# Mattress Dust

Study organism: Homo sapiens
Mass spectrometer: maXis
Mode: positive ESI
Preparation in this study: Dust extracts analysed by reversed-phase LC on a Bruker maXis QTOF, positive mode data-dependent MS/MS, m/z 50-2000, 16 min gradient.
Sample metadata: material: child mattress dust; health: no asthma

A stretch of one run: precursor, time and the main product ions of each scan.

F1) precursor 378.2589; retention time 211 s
peakList <- data.frame(mass_to_charge = c(109.1052, 199.1333, 200.1365, 215.1411, 318.2282),
  ab = c(5, 100, 15, 5, 33))

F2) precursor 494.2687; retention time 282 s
peakList <- data.frame(mass_to_charge = c(177.1124, 491.2532, 491.7637, 494.2691),
  ab = c(6, 5, 9, 100))

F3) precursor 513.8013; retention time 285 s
peakList <- data.frame(mass_to_charge = c(133.0894, 177.1110),
  ab = c(100, 95))

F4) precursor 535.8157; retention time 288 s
peakList <- data.frame(mass_to_charge = c(133.0865, 166.0876, 177.1102, 221.1394),
  ab = c(69, 45, 100, 56))

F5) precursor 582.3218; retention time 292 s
peakList <- data.frame(mass_to_charge = c(582.3209, 582.8217),
  ab = c(100, 51))

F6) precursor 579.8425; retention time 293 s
peakList <- data.frame(mass_to_charge = c(133.0862),
  ab = c(100))

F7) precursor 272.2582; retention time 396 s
peakList <- data.frame(mass_to_charge = c(104.0712, 272.2582),
  ab = c(13, 100))

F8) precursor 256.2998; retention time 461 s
peakList <- data.frame(mass_to_charge = c(240.2712, 256.2996),
  ab = c(5, 100))

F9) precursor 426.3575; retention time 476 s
peakList <- data.frame(mass_to_charge = c(95.0879, 109.1035, 135.1217, 147.1175, 307.2628, 308.2661, 309.2703, 426.3543),
  ab = c(3, 4, 4, 5, 100, 24, 5, 18))

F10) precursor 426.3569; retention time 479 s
peakList <- data.frame(mass_to_charge = c(95.0860, 109.1009, 133.1013, 307.2617, 308.2653, 426.3553),
  ab = c(5, 5, 5, 100, 29, 15))

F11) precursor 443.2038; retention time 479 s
peakList <- data.frame(mass_to_charge = c(142.9375, 319.2130, 363.2479, 399.1746, 443.2045),
  ab = c(19, 5, 7, 6, 100))

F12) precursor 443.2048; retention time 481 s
peakList <- data.frame(mass_to_charge = c(142.9390, 363.2473, 437.1773, 443.2045),
  ab = c(24, 6, 4, 100))

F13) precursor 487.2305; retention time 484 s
peakList <- data.frame(mass_to_charge = c(142.9388, 365.1458, 367.2819, 383.1559, 401.1687, 402.1696, 407.2769, 408.2851, 419.1765, 420.1843, 437.1857, 487.2314),
  ab = c(9, 6, 4, 11, 12, 4, 6, 3, 22, 5, 9, 100))

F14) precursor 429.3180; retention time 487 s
peakList <- data.frame(mass_to_charge = c(307.2602, 308.2640, 427.3829, 429.3176),
  ab = c(9, 10, 10, 100))

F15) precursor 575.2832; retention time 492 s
peakList <- data.frame(mass_to_charge = c(455.3336, 495.3189, 575.2827),
  ab = c(10, 4, 100))

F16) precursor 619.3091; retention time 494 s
peakList <- data.frame(mass_to_charge = c(499.3602, 500.3618, 617.3831, 619.3081),
  ab = c(12, 4, 4, 100))

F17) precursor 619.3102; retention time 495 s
peakList <- data.frame(mass_to_charge = c(499.3598, 500.3714, 515.3616, 539.3549, 617.3692, 619.3120),
  ab = c(8, 3, 2, 4, 3, 100))

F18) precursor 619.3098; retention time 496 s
peakList <- data.frame(mass_to_charge = c(239.0885, 499.3615, 500.3683, 539.3560, 617.3691, 619.3102),
  ab = c(2, 8, 4, 3, 3, 100))

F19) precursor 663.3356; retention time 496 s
peakList <- data.frame(mass_to_charge = c(543.3801, 544.3989, 561.3975, 661.3967, 663.3359),
  ab = c(5, 2, 1, 1, 100))

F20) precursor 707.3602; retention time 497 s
peakList <- data.frame(mass_to_charge = c(587.4131, 605.4243, 607.4278, 707.3608),
  ab = c(3, 2, 2, 100))

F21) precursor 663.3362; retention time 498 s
peakList <- data.frame(mass_to_charge = c(543.3866, 544.3849, 545.3986, 583.3955, 663.3370),
  ab = c(6, 1, 1, 1, 100))

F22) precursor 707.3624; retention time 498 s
peakList <- data.frame(mass_to_charge = c(587.4107, 588.4176, 607.4240, 707.3605),
  ab = c(4, 2, 3, 100))

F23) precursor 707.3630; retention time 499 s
peakList <- data.frame(mass_to_charge = c(587.4091, 588.4172, 607.4210, 608.4341, 707.3637),
  ab = c(4, 1, 2, 1, 100))

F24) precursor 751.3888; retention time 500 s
peakList <- data.frame(mass_to_charge = c(631.4402, 751.3867),
  ab = c(5, 100))

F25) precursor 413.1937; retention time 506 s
peakList <- data.frame(mass_to_charge = c(142.9387, 297.2775, 309.2767, 324.3307, 371.1592, 413.1925),
  ab = c(8, 100, 4, 5, 6, 42))

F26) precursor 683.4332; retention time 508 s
peakList <- data.frame(mass_to_charge = c(683.4326),
  ab = c(100))

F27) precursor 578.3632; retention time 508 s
peakList <- data.frame(mass_to_charge = c(166.0880, 177.1114, 333.1872, 575.3522, 575.8616, 576.3790, 578.3641),
  ab = c(6, 5, 4, 6, 4, 4, 100))

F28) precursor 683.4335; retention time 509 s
peakList <- data.frame(mass_to_charge = c(199.0879, 683.4323),
  ab = c(2, 100))

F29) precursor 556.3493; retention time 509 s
peakList <- data.frame(mass_to_charge = c(144.0742, 177.1152, 188.1003, 215.1270, 289.1555, 333.1855, 553.3567, 553.8441, 556.3488),
  ab = c(6, 5, 4, 4, 6, 5, 4, 6, 100))

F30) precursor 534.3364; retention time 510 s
peakList <- data.frame(mass_to_charge = c(166.0885, 177.1107, 333.1859, 377.2054, 531.3274, 531.3903, 532.3646, 534.3351),
  ab = c(3, 4, 4, 3, 5, 4, 4, 100))
